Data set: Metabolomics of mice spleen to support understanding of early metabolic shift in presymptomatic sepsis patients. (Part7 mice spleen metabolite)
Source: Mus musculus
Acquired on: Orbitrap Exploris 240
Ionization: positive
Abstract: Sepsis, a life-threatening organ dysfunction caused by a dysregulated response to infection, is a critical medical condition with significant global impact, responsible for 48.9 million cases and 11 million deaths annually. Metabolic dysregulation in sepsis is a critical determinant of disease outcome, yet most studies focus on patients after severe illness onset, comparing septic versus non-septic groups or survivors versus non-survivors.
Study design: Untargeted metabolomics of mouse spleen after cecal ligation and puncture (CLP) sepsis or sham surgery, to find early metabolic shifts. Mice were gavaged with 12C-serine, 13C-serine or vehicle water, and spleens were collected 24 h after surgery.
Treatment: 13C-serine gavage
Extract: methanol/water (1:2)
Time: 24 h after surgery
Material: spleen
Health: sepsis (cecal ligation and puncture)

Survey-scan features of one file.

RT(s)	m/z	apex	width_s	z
365	413.240	1.2e6	4	1
365	817.947	1.1e6	3	2
365	407.265	1.0e6	5	1
365	435.271	9.2e5	3	-
365	694.376	6.2e5	3	-
365	606.877	5.4e5	3	-
365	401.714	5.3e5	3	2
365	730.386	5.2e5	2	1
365	344.181	4.7e5	3	-
365	807.931	4.4e5	3	2
365	331.197	4.2e5	3	-
365	657.041	4.0e5	3	-
365	581.016	3.4e5	3	-
365	302.111	2.7e6	3	1
365	371.229	1.9e6	4	1
365	263.103	1.8e6	3	-
365	302.219	1.3e6	3	-
365	347.208	8.6e5	3	-
365	393.211	4.3e5	3	-
365	642.394	3.5e5	4	-
365	458.334	3.4e5	7	-
365	246.076	3.4e5	3	-
365	135.102	3.3e5	5	-
366	372.190	2.3e6	3	2
366	584.304	2.0e6	3	-
366	378.202	1.9e6	6	1
366	603.574	1.5e6	3	-
366	532.253	1.2e6	3	2
366	804.095	1.2e6	3	3
366	603.323	1.1e6	3	2
366	599.391	9.9e5	4	1
366	758.407	8.6e5	3	3
366	318.148	8.2e5	4	-
366	300.199	6.6e5	4	2
366	430.266	6.3e5	3	-
366	743.372	6.1e5	3	-
366	506.306	5.9e5	3	-
366	405.727	5.4e5	4	-
366	604.075	5.2e5	3	-
366	400.184	3.1e5	3	-
367	663.429	3.1e6	3	-
367	562.381	2.6e6	3	-
367	314.207	2.0e6	3	1
367	560.366	1.6e6	3	1
367	685.411	9.3e5	3	-
367	185.165	8.0e5	3	-
367	277.118	7.0e5	3	-
367	613.298	6.8e5	3	-
367	597.329	6.1e5	3	2
367	723.744	5.8e5	3	-
367	435.224	5.6e5	3	-
367	370.174	5.2e5	3	-
367	449.261	3.3e5	3	-
367	657.822	3.2e5	3	-
367	539.312	2.9e5	3	-
367	261.144	3.1e6	3	-
367	525.056	2.8e6	3	-
367	524.806	2.4e6	3	2
367	666.383	1.3e6	3	3
367	290.171	8.8e5	3	-
367	525.557	7.9e5	3	-
367	498.741	7.4e5	3	-
367	313.187	7.3e5	3	-
367	487.324	5.8e5	3	-
367	316.127	5.5e5	3	-
367	502.289	4.9e5	3	-
367	322.176	4.7e5	3	-
367	545.623	4.2e5	3	3
367	668.098	3.9e5	3	-
367	706.730	3.2e5	3	3
368	223.108	2.6e6	3	-
368	310.140	1.2e6	3	-
368	285.124	8.2e5	3	-
368	357.213	6.2e5	4	1
368	585.266	6.0e5	3	-
368	700.328	5.3e5	3	-
368	225.121	5.2e5	5	-
368	150.058	5.2e5	8	-
368	279.101	4.8e5	3	-
368	376.187	4.0e5	3	-
368	159.065	2.3e6	5	1
368	640.839	2.0e6	3	2
368	276.134	1.7e6	4	1
368	507.244	1.4e6	3	2
368	414.236	1.1e6	3	3
368	132.102	1.0e6	4	-
368	283.176	6.3e5	3	-
368	383.732	5.9e5	3	-
368	593.330	5.4e5	3	-
368	595.248	3.5e5	3	-
368	171.113	3.0e5	6	-
369	387.272	2.5e6	3	1
369	374.169	2.1e6	3	-
369	284.101	1.7e6	3	-
369	523.230	1.6e6	3	-
369	602.333	1.6e6	3	2
369	441.228	1.4e6	3	-
369	492.281	1.4e6	3	-
369	707.737	1.0e6	3	3
369	474.743	1.0e6	3	2
369	159.092	9.1e5	3	-
369	227.079	8.5e5	3	-
369	661.336	8.4e5	3	2
369	631.330	5.4e5	3	-
369	556.277	5.3e5	2	-
369	415.303	4.9e5	3	-
369	490.266	4.8e5	3	-
369	288.192	4.4e5	5	-
369	502.324	3.3e5	3	-
369	454.787	3.2e5	3	-
370	714.451	3.0e6	3	1
370	359.265	2.8e6	6	1
370	580.823	1.8e6	3	-
370	773.762	1.6e6	3	3
370	253.152	1.4e6	6	-
370	461.333	1.3e6	2	1
370	307.708	1.3e6	3	-
370	357.729	1.2e6	3	-
370	580.573	9.6e5	3	2
370	373.245	9.0e5	3	-
370	762.415	8.0e5	3	-
370	331.198	7.8e5	3	-
370	368.229	7.2e5	3	-
370	130.086	6.8e5	3	-
370	336.179	6.7e5	3	-
370	72.081	5.2e5	4	-
370	586.758	5.1e5	3	-
370	483.315	4.5e5	2	-
370	459.318	4.5e5	5	-
370	405.253	4.1e5	3	-
370	693.728	4.1e5	3	-
370	497.741	2.3e6	3	2
370	528.245	2.0e6	3	2
370	324.155	1.6e6	3	-
370	570.072	1.5e6	3	-
370	421.285	1.4e6	3	2
370	637.870	1.2e6	3	2
370	759.426	1.1e6	3	3
370	408.722	1.1e6	3	-
370	269.147	8.4e5	2	-
370	716.739	7.6e5	3	3
370	671.352	7.5e5	3	-
370	477.328	6.8e5	2	-
370	134.081	6.4e5	3	-
370	312.153	4.4e5	8	-
370	778.767	3.0e5	5	-
371	192.069	1.8e6	3	-
371	426.235	1.7e6	3	2
371	473.241	1.6e6	3	1
371	144.066	1.3e6	3	-
371	358.198	1.0e6	3	-
371	117.055	1.0e6	4	-
371	648.025	9.2e5	3	3
371	174.058	8.6e5	3	-
371	451.216	7.4e5	3	-
371	741.420	6.8e5	3	3
371	414.214	5.6e5	3	-
371	497.297	4.2e5	4	-
371	551.240	3.9e5	3	2
371	209.138	3.9e5	3	-
371	468.269	3.8e5	3	-
372	259.105	2.3e6	4	-
372	374.721	1.9e6	3	2
372	401.203	1.4e6	3	-
372	316.127	1.1e6	3	-
372	249.123	1.0e6	3	-
372	541.823	8.2e5	3	-
372	649.345	8.2e5	3	3
372	120.081	7.9e5	5	-
372	260.160	6.8e5	2	-
372	444.318	6.5e5	3	-
372	496.289	6.1e5	3	-
372	191.118	5.9e5	3	-
372	732.874	5.0e5	3	-
372	282.142	3.7e5	5	-
372	74.060	3.3e5	6	-
372	286.176	3.0e5	4	-
372	495.282	3.0e5	3	-
372	379.877	2.4e6	3	3
372	752.454	1.7e6	3	2
372	431.706	1.5e6	3	-
372	450.234	1.3e6	3	-
372	540.302	1.2e6	3	-
372	402.235	1.2e6	3	-
372	261.144	1.1e6	3	-
372	243.134	1.1e6	3	-
372	510.292	8.8e5	2	-
372	580.303	8.5e5	3	2
372	704.822	8.3e5	3	2
372	472.324	7.9e5	3	-
372	326.169	7.6e5	3	-
372	472.217	7.2e5	3	-
372	387.297	6.4e5	3	-
372	720.790	6.2e5	3	-
372	424.217	5.9e5	3	-
372	168.099	5.5e5	3	-
372	692.918	5.1e5	3	-
372	544.296	4.9e5	3	-
372	603.782	4.8e5	3	-
372	572.312	4.8e5	3	-
372	543.819	4.7e5	3	-
372	759.389	3.4e5	3	-
372	499.324	3.0e5	3	-
373	300.201	3.3e6	3	-
373	501.972	3.2e6	3	3
373	265.122	3.2e6	3	-
373	800.931	2.6e6	3	2
373	534.290	2.5e6	3	3
373	599.390	1.3e6	3	-
373	304.187	1.2e6	5	-
373	749.383	8.5e5	3	-
373	143.082	7.4e5	3	-
373	318.166	6.9e5	3	-
373	596.271	6.8e5	3	-
373	394.197	6.1e5	3	-
373	300.700	5.2e5	3	-
373	817.440	3.1e5	3	-
374	389.240	1.7e6	3	-
374	561.788	1.6e6	2	2
374	763.082	1.4e6	3	3
374	572.813	9.7e5	3	-
374	340.151	9.1e5	2	-
374	411.222	8.3e5	3	-
374	647.397	7.0e5	3	3
374	669.303	6.8e5	3	2
374	392.710	6.4e5	3	2
374	808.971	5.9e5	3	-
374	73.147	5.7e5	3	-
374	685.273	5.6e5	3	2
374	792.406	5.5e5	3	1
374	572.562	5.3e5	3	-
374	343.216	4.6e5	3	-
374	398.239	4.6e5	3	-
374	215.139	4.3e5	7	-
374	135.102	4.0e5	3	-
374	456.268	3.9e5	3	-
374	553.822	2.4e6	3	2
374	500.356	1.5e6	3	-
374	463.724	1.1e6	3	2
374	507.724	7.7e5	3	2
374	333.156	7.3e5	3	-
374	528.813	6.4e5	3	-
374	755.732	6.4e5	3	3
374	313.122	3.6e5	5	-
375	295.129	3.3e6	3	-
375	277.118	3.0e6	3	-
375	553.572	2.1e6	3	2
375	261.127	1.8e6	3	-
375	314.208	1.3e6	3	-
375	485.772	1.3e6	2	2
375	525.555	1.0e6	3	-
375	332.218	9.3e5	4	-
375	641.756	8.0e5	3	-
375	707.399	7.6e5	3	3
375	391.198	5.7e5	3	-
375	607.077	4.8e5	3	-
375	606.828	3.8e5	3	2
375	285.124	3.2e5	3	-
375	354.200	3.2e5	3	-
375	718.380	2.9e5	3	-
376	296.158	2.7e6	6	1
376	408.686	2.5e6	3	2
376	185.128	2.3e6	3	-
376	523.293	2.1e6	3	2
376	538.962	2.1e6	3	3
376	492.779	2.0e6	3	2
376	494.797	1.1e6	3	2
376	807.939	9.3e5	3	2
376	239.137	8.3e5	4	-
376	343.198	7.3e5	7	-
376	593.338	6.7e5	4	-
376	525.304	6.3e5	3	-
376	157.134	5.1e5	3	-
376	650.363	4.9e5	3	-
376	371.229	4.3e5	4	-
376	761.438	2.1e6	3	3
376	297.144	1.5e6	3	-
376	729.081	1.3e6	3	3
376	572.071	1.2e6	3	-
376	470.782	1.1e6	3	-
376	246.170	1.0e6	3	-
376	779.874	1.0e6	3	2
376	571.582	8.0e5	3	-
376	705.077	7.9e5	3	-
376	415.693	7.8e5	3	-
376	70.313	7.5e5	2	-
376	571.821	7.5e5	4	-
376	447.229	6.5e5	3	-
376	499.822	6.4e5	3	-
376	465.235	5.9e5	7	-
376	725.139	5.9e5	2	-
376	209.138	5.3e5	3	-
376	460.313	5.3e5	6	-
376	724.887	5.2e5	3	-
376	705.412	4.2e5	2	-
376	842.436	3.6e5	3	-
377	643.300	2.8e6	3	2
377	555.314	2.6e6	3	2
377	70.257	1.8e6	3	-
377	568.567	1.4e6	3	-
377	573.817	1.2e6	3	2
377	498.293	1.0e6	3	-
377	520.586	9.4e5	3	-
377	449.921	9.4e5	3	-
377	438.714	9.3e5	3	-
377	568.818	9.0e5	3	-
377	674.379	8.6e5	3	-
377	607.308	8.3e5	3	-
377	397.244	6.0e5	5	-
377	303.095	5.2e5	3	-
377	686.372	4.5e5	3	-
377	753.094	4.2e5	3	-
377	641.603	4.2e5	3	-
377	423.260	4.1e5	5	-
377	316.187	3.0e5	3	-
378	777.332	2.6e6	3	2
378	507.912	2.1e6	3	3
378	518.557	2.1e6	3	3
378	548.634	1.9e6	3	3
378	83.376	1.7e6	3	-
378	527.355	1.5e6	3	-
378	83.431	1.3e6	3	-
378	744.355	1.2e6	3	2
378	659.269	1.1e6	3	2
378	496.572	9.5e5	3	-
378	788.323	8.0e5	3	2
378	791.102	7.7e5	3	3
378	315.132	7.6e5	3	-
378	822.447	7.3e5	2	-
378	577.292	6.7e5	5	-
378	227.175	5.0e5	5	-
378	506.644	4.4e5	3	-
378	860.138	3.1e5	3	-
378	520.964	1.9e6	3	3
378	780.942	9.8e5	3	2
378	441.788	9.2e5	3	2
378	786.431	7.4e5	3	3
378	505.322	5.1e5	3	-
379	447.318	3.3e6	2	-
379	745.416	2.3e6	2	1
379	213.160	2.2e6	3	-
379	532.371	2.2e6	3	1
379	330.142	2.1e6	3	-
379	132.102	1.4e6	3	-
379	658.690	1.3e6	3	3
379	346.713	1.2e6	3	-
379	331.095	1.2e6	3	-
379	743.457	1.2e6	3	3
379	232.168	1.2e6	3	-
379	552.337	1.2e6	3	-
379	185.165	1.1e6	3	-
379	324.190	1.1e6	7	-
379	538.324	1.1e6	3	-
379	477.251	8.4e5	3	-
379	269.126	8.1e5	3	-
379	428.203	4.4e5	3	-
379	359.229	3.9e5	4	-
379	563.261	3.7e5	5	-
379	535.823	3.6e5	5	-
379	365.181	3.5e5	6	-
379	422.206	2.9e5	3	-
380	267.134	3.3e6	3	-
380	295.165	2.3e6	3	-
380	762.452	2.0e6	2	-
380	527.692	1.4e6	3	-
380	496.276	1.3e6	3	3
380	598.319	1.2e6	3	-
380	886.476	1.2e6	3	-
380	492.298	1.2e6	3	2
380	575.085	1.2e6	3	-
380	467.225	1.1e6	3	-
380	390.212	8.3e5	3	-
380	187.108	7.3e5	5	-
380	727.385	7.1e5	5	-
380	887.143	6.4e5	3	-
380	896.789	5.2e5	3	3
380	579.313	5.1e5	3	-
380	687.368	5.1e5	4	-
380	784.433	5.0e5	3	-
380	599.376	4.7e5	4	-
380	904.450	4.1e5	3	-
380	908.727	4.0e5	3	2
380	364.522	3.3e5	3	-
380	467.287	3.1e6	3	-
380	452.730	2.2e6	3	2
380	729.349	1.8e6	3	2
380	665.109	1.6e6	3	2
380	527.892	1.6e6	3	-
380	528.093	1.6e6	3	-
380	486.569	1.3e6	3	3
380	353.722	1.3e6	3	2
380	673.094	1.2e6	3	-
380	664.859	1.1e6	3	2
380	269.095	1.1e6	3	-
380	316.223	1.0e6	3	-
380	586.831	1.0e6	3	-
380	586.580	1.0e6	2	2
380	672.843	9.0e5	3	2
380	528.293	8.4e5	3	-
380	766.110	8.1e5	3	3
